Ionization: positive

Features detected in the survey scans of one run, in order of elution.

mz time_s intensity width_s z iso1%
546.503 925 3.5e1 7 - -
638.659 925 2.7e1 5 - -
621.617 925 2.6e1 9 - -
146.982 926 3.8e1 13 - -
632.607 926 3.7e1 12 - -
662.655 926 3.4e1 5 - -
664.678 926 3.1e1 8 - -
338.344 926 1.1e1 5 - -
627.574 926 9.1e0 4 - -
141.958 926 3.5e1 4 - -
515.365 926 2.9e1 9 - -
523.510 926 2.0e1 4 - -
528.539 926 1.8e1 6 - -
700.682 926 1.7e1 4 - -
156.989 926 1.7e1 6 - -
112.084 926 1.5e1 8 - -
689.683 926 1.3e1 5 - -
154.968 926 1.2e1 5 - -
306.896 926 9.1e0 6 - -
636.646 927 4.6e1 5 - -
522.499 927 4.5e1 6 - -
592.576 927 4.4e1 4 - -
548.512 927 4.0e1 4 - -
595.594 927 2.7e1 12 - -
521.498 927 2.4e1 8 - -
399.311 927 1.8e1 4 - -
597.607 927 1.8e1 6 - -
273.164 927 1.7e1 5 - -
182.190 927 1.2e1 7 - -
560.523 927 4.1e1 9 - -
616.588 927 3.0e1 3 - -
506.471 927 2.5e1 12 - -
619.594 927 2.4e1 7 - -
544.479 927 2.0e1 5 - -
672.645 927 1.8e1 6 - -
101.963 927 1.5e1 14 - -
701.659 927 1.5e1 4 - -
215.123 927 1.3e1 5 - -
451.786 927 1.2e1 5 - -
496.481 928 3.4e1 9 - -
642.593 928 2.4e1 3 - -
591.558 928 1.7e1 4 - -
626.671 928 1.5e1 4 - -
505.255 928 1.3e1 9 - -
580.579 928 5.0e1 12 - -
313.275 928 3.6e1 9 - -
508.491 928 3.4e1 25 - -
688.686 928 2.8e1 6 - -
649.663 928 1.5e1 3 - -
684.641 928 1.5e1 4 - -
645.620 928 1.3e1 5 - -
534.498 929 4.2e1 11 - -
582.593 929 3.8e1 12 - -
650.663 929 3.5e1 4 - -
630.601 929 3.3e1 9 - -
575.531 929 2.5e1 5 - -
600.549 929 2.4e1 5 - -
549.524 929 2.1e1 6 - -
715.188 929 2.0e1 4 - -
587.546 929 1.6e1 4 - -
472.334 929 1.4e1 6 - -
102.505 929 1.2e1 8 - -
632.617 930 3.9e1 9 - -
610.633 930 3.8e1 5 - -
525.526 930 2.9e1 4 - -
678.696 930 2.8e1 7 - -
716.690 930 1.9e1 11 - -
656.617 930 1.8e1 5 - -
186.150 930 1.2e1 7 - -
241.889 930 1.2e1 7 - -
478.435 930 1.1e1 7 - -
604.572 930 4.1e1 8 - -
526.535 930 3.9e1 10 - -
631.605 930 2.2e1 5 - -
484.484 930 1.9e1 7 - -
673.646 930 1.8e1 4 - -
542.562 930 1.6e1 4 - -
137.963 930 1.5e1 7 - -
285.910 930 1.5e1 3 - -
704.711 930 1.4e1 4 - -
142.991 931 4.2e1 22 - -
548.523 931 4.2e1 8 - -
510.503 931 4.0e1 9 - -
575.535 931 2.9e1 7 - -
509.497 931 1.6e1 4 - -
217.104 931 1.2e1 5 - -
579.571 931 3.2e1 16 - -
518.472 931 1.9e1 8 - -
530.484 931 1.9e1 4 - -
493.442 931 1.2e1 3 - -
391.273 931 1.0e1 5 - -
284.912 932 3.3e1 7 - -
117.960 932 1.9e1 15 - -
508.280 932 1.7e1 5 - -
699.657 932 1.1e1 3 - -
716.177 932 1.0e1 4 - -
634.623 932 4.9e1 7 - -
100.962 932 2.4e1 4 - -
605.584 932 2.4e1 9 - -
670.627 932 2.2e1 11 - -
113.964 932 1.8e1 11 - -
928.253 932 1.6e1 12 - -
442.438 932 9.1e0 3 - -
532.491 933 3.0e1 10 - -
471.323 933 2.3e1 8 - -
633.621 933 2.0e1 4 - -
113.514 933 1.6e1 7 - -
109.519 933 1.3e1 21 - -
700.675 933 1.2e1 3 - -
647.636 933 2.4e1 8 - -
672.654 933 2.3e1 4 - -
691.701 933 1.7e1 4 - -
441.291 933 1.5e1 3 - -
705.472 933 1.2e1 5 - -
124.088 933 1.0e1 7 - -
591.566 934 3.7e1 9 - -
223.990 934 3.7e1 12 - -
520.489 934 3.3e1 7 - -
539.546 934 3.2e1 9 - -
676.671 934 3.1e1 5 - -
457.324 934 2.4e1 6 - -
124.966 934 1.3e1 5 - -
306.898 934 9.7e0 3 - -
590.560 934 5.0e1 11 - -
622.636 934 4.9e1 5 - -
427.304 934 3.4e1 5 - -
589.548 934 2.8e1 5 - -
607.593 934 2.8e1 5 - -
603.565 934 2.7e1 12 - -
673.632 934 1.6e1 5 - -
703.668 934 1.4e1 8 - -
526.534 935 3.5e1 4 - -
560.511 935 3.0e1 3 - -
678.683 935 2.9e1 5 - -
551.531 935 2.8e1 10 - -
498.505 935 2.4e1 4 - -
631.593 935 2.2e1 8 - -
535.504 935 2.1e1 4 - -
556.577 935 1.7e1 3 - -
574.524 935 3.4e1 4 - -
579.560 935 2.8e1 4 - -
518.477 935 2.4e1 6 - -
471.335 935 2.4e1 8 - -
559.382 935 1.7e1 5 - -
744.741 935 1.0e1 5 - -
570.484 935 9.7e0 7 - -
510.498 936 4.7e1 14 - -
596.616 936 4.7e1 8 - -
638.660 936 4.2e1 5 - -
494.466 936 3.0e1 9 - -
569.582 936 2.2e1 5 - -
611.630 936 2.0e1 4 - -
504.457 936 1.6e1 5 - -
102.506 936 1.4e1 2 - -
657.610 936 1.4e1 4 - -
454.440 936 1.1e1 4 - -
624.643 936 5.1e1 10 - -
632.616 936 4.8e1 4 - -
648.644 936 4.5e1 24 - -
496.490 936 4.3e1 8 - -
650.654 936 3.6e1 10 - -
630.587 936 3.5e1 5 - -
537.511 936 2.8e1 5 - -
549.517 936 2.5e1 15 - -
706.717 936 2.1e1 3 - -
302.904 936 1.2e1 6 - -
523.505 937 2.3e1 4 - -
715.194 937 2.0e1 8 - -
718.710 937 1.6e1 5 - -
492.459 937 1.5e1 4 - -
636.637 937 4.8e1 4 1 66
602.564 937 4.6e1 29 - -
619.596 937 2.4e1 4 - -
541.563 937 2.1e1 5 - -
928.235 937 1.4e1 6 - -
241.887 937 1.3e1 4 - -
165.992 938 3.0e1 21 - -
647.627 938 2.8e1 4 - -
597.622 938 2.3e1 9 - -
665.672 938 2.0e1 6 - -
215.126 938 1.9e1 10 - -
696.638 938 1.7e1 5 - -
756.731 938 1.1e1 5 - -
529.256 938 2.4e1 16 - -
100.959 938 2.1e1 9 - -
186.982 939 4.8e1 25 - -
651.652 939 3.3e1 5 - -
520.479 939 2.9e1 5 1 52
570.588 939 2.3e1 7 - -
661.461 939 2.0e1 6 - -
313.270 939 1.9e1 7 - -
689.682 939 1.6e1 8 - -
490.435 939 1.5e1 8 - -
102.092 939 1.4e1 4 - -
338.341 939 4.9e1 5 - -
406.328 939 4.3e1 4 - -
644.604 939 4.0e1 8 - -
579.575 939 3.9e1 6 - -
560.520 939 3.5e1 16 - -
511.507 939 2.6e1 4 - -
523.496 939 2.0e1 5 - -
339.351 939 1.5e1 5 - -
103.959 939 1.5e1 10 - -
636.649 940 5.0e1 2 - -
660.640 940 3.9e1 13 - -
413.266 940 3.2e1 5 - -
583.585 940 2.9e1 5 - -
628.577 940 2.8e1 7 - -
684.649 940 2.6e1 5 - -
612.639 940 2.1e1 12 - -
533.486 940 1.8e1 4 - -
468.456 940 1.7e1 4 - -
712.694 940 1.2e1 3 - -
522.503 940 4.5e1 12 - -
508.479 940 3.6e1 9 - -
672.650 940 2.7e1 4 - -
612.549 940 2.3e1 6 - -
513.527 940 1.9e1 7 - -
457.303 940 1.6e1 5 - -
693.705 940 1.2e1 5 - -
621.615 941 3.6e1 5 - -
496.482 941 3.2e1 3 - -
609.611 941 2.9e1 9 - -
702.691 941 2.8e1 10 - -
677.676 941 2.5e1 11 - -
691.672 941 1.8e1 4 - -
640.668 941 1.6e1 5 - -
544.490 941 1.3e1 5 - -
185.113 941 1.1e1 5 - -
413.274 941 2.8e1 4 - -
663.670 941 2.7e1 7 - -
103.955 941 2.2e1 3 - -
129.986 941 1.6e1 8 - -
573.517 941 1.6e1 10 - -
631.606 941 1.6e1 5 - -
529.247 941 1.5e1 3 - -
679.703 941 1.5e1 6 - -
113.965 941 1.0e1 4 - -
575.406 941 9.1e0 7 - -
658.622 942 3.0e1 9 - -
678.684 942 2.7e1 8 - -
506.469 942 2.7e1 13 - -
656.602 942 2.5e1 5 - -
484.486 942 2.3e1 7 - -
482.471 942 2.2e1 13 - -
568.440 942 2.0e1 4 - -
675.658 942 1.9e1 6 - -
654.682 942 1.4e1 4 - -
399.311 942 1.3e1 4 - -
167.985 942 1.3e1 9 - -
567.351 942 1.0e1 5 - -
534.506 942 3.8e1 5 - -
301.146 942 1.6e1 7 - -
732.736 942 1.4e1 4 - -
556.472 942 1.0e1 6 - -
569.577 943 2.7e1 5 - -
511.499 943 2.0e1 6 - -
529.385 943 2.0e1 2 - -
158.962 943 1.7e1 4 - -
339.340 943 1.6e1 3 - -
137.970 943 9.7e0 7 - -
548.513 943 5.0e1 10 - -
512.517 943 3.8e1 16 - -
146.984 943 3.3e1 24 - -
617.419 943 2.5e1 9 - -
494.465 943 2.5e1 6 - -
691.691 943 1.7e1 4 - -
716.706 943 1.6e1 3 - -
338.345 944 5.0e1 8 - -
661.638 944 3.2e1 6 - -
453.780 944 3.1e1 10 - -
609.620 944 2.9e1 3 - -
542.562 944 2.2e1 8 - -
680.701 944 2.1e1 6 - -
441.307 944 2.0e1 3 - -
383.285 944 2.0e1 9 - -
645.618 944 2.0e1 4 - -
468.462 944 1.5e1 4 - -
693.714 944 1.2e1 5 - -
472.484 944 1.1e1 11 - -
632.611 944 4.9e1 5 - -
567.567 944 3.5e1 13 - -
581.590 944 3.4e1 14 - -
623.632 944 3.2e1 9 - -
537.517 944 3.1e1 9 - -
561.516 944 2.7e1 11 - -
223.993 944 2.5e1 4 - -
718.725 944 1.8e1 11 - -
136.025 944 1.4e1 9 - -
709.630 944 1.1e1 6 - -
526.532 945 4.1e1 15 - -
496.491 945 2.8e1 10 - -
528.552 945 2.4e1 13 - -
615.571 945 2.0e1 9 - -
484.498 945 1.9e1 6 - -
182.193 945 1.4e1 4 - -
545.482 945 1.4e1 9 - -
524.405 945 1.1e1 4 - -
112.089 945 1.1e1 8 - -
588.547 945 4.3e1 28 - -
470.467 945 1.5e1 7 - -
117.964 945 1.3e1 6 - -
662.659 946 4.3e1 12 - -
520.483 946 3.2e1 7 1 47
229.143 946 1.8e1 3 - -
544.491 946 1.5e1 6 - -
504.456 946 1.3e1 4 - -
495.466 946 1.3e1 4 - -
652.680 946 3.9e1 5 - -
704.715 946 3.1e1 5 - -
558.506 946 2.7e1 5 - -
584.615 946 2.2e1 6 - -
698.656 946 2.2e1 8 - -
667.696 946 1.8e1 10 - -
185.119 946 1.2e1 11 - -
241.891 946 1.0e1 7 - -
624.643 947 4.4e1 3 - -
678.692 947 3.6e1 7 - -
573.399 947 2.7e1 13 - -
513.510 947 1.3e1 3 - -
648.641 947 4.6e1 7 - -
676.672 947 3.8e1 8 - -
588.551 947 3.8e1 4 - -
591.555 947 3.8e1 3 - -
182.968 947 3.5e1 6 - -
560.514 947 3.2e1 4 - -
605.589 947 3.1e1 12 - -
569.593 947 2.3e1 5 - -
103.959 947 2.1e1 3 - -
523.497 947 2.0e1 7 - -
499.515 947 1.1e1 6 - -
658.637 948 3.2e1 3 - -
595.605 948 3.1e1 19 - -
651.665 948 2.9e1 5 - -
551.530 948 2.9e1 3 - -
704.704 948 2.8e1 6 - -
700.670 948 2.8e1 8 - -
694.714 948 2.3e1 6 - -
718.714 948 2.2e1 6 - -
530.466 948 1.6e1 3 - -
486.500 948 1.0e1 4 - -
688.676 948 3.3e1 3 - -
555.573 948 3.3e1 4 - -
571.609 948 2.2e1 3 - -
500.512 948 1.8e1 5 - -
643.595 948 1.6e1 8 - -
559.391 948 1.3e1 5 - -
494.807 948 1.1e1 7 - -
510.497 949 4.6e1 2 - -
579.565 949 4.4e1 15 - -
607.607 949 3.5e1 7 - -
413.269 949 3.3e1 5 - -
586.538 949 2.7e1 5 - -
541.550 949 2.1e1 6 - -
659.621 949 2.1e1 4 - -
714.682 949 1.8e1 5 - -
533.483 949 1.3e1 3 - -
548.511 949 4.8e1 5 - -
112.518 949 4.5e1 10 - -
406.332 949 3.0e1 5 - -
470.459 949 2.1e1 4 - -
601.548 949 1.9e1 5 - -
746.756 949 1.5e1 5 - -
696.653 949 1.5e1 6 - -
395.218 950 4.7e1 5 - -
614.563 950 4.1e1 18 - -
595.594 950 4.1e1 14 - -
215.127 950 2.2e1 9 - -
515.350 950 1.7e1 4 - -
690.676 950 3.8e1 9 - -
511.498 950 2.1e1 3 - -
102.126 950 1.8e1 4 - -
519.466 950 1.2e1 5 - -
496.485 951 3.4e1 27 - -
692.697 951 3.4e1 9 - -
686.660 951 2.8e1 19 1 55
273.167 951 2.4e1 4 - -
625.643 951 2.3e1 6 - -
165.990 951 1.9e1 10 - -
480.382 951 1.8e1 5 - -
422.341 951 1.1e1 4 - -
185.112 951 1.1e1 4 - -
524.518 951 5.1e1 26 - -
182.964 951 4.5e1 13 - -
534.500 951 4.3e1 15 - -
567.565 951 4.2e1 13 - -
688.666 951 3.1e1 3 - -
779.553 951 2.9e1 4 - -
663.653 951 2.3e1 7 - -
715.193 951 1.4e1 4 - -
644.615 952 4.0e1 7 - -
676.664 952 3.4e1 3 - -
549.521 952 2.9e1 13 - -
561.512 952 2.4e1 8 - -
663.667 952 2.4e1 6 - -
456.450 952 9.0e0 4 - -
605.579 952 3.6e1 6 - -
635.630 952 3.0e1 6 - -
569.577 952 2.7e1 4 - -
138.973 952 1.8e1 4 - -
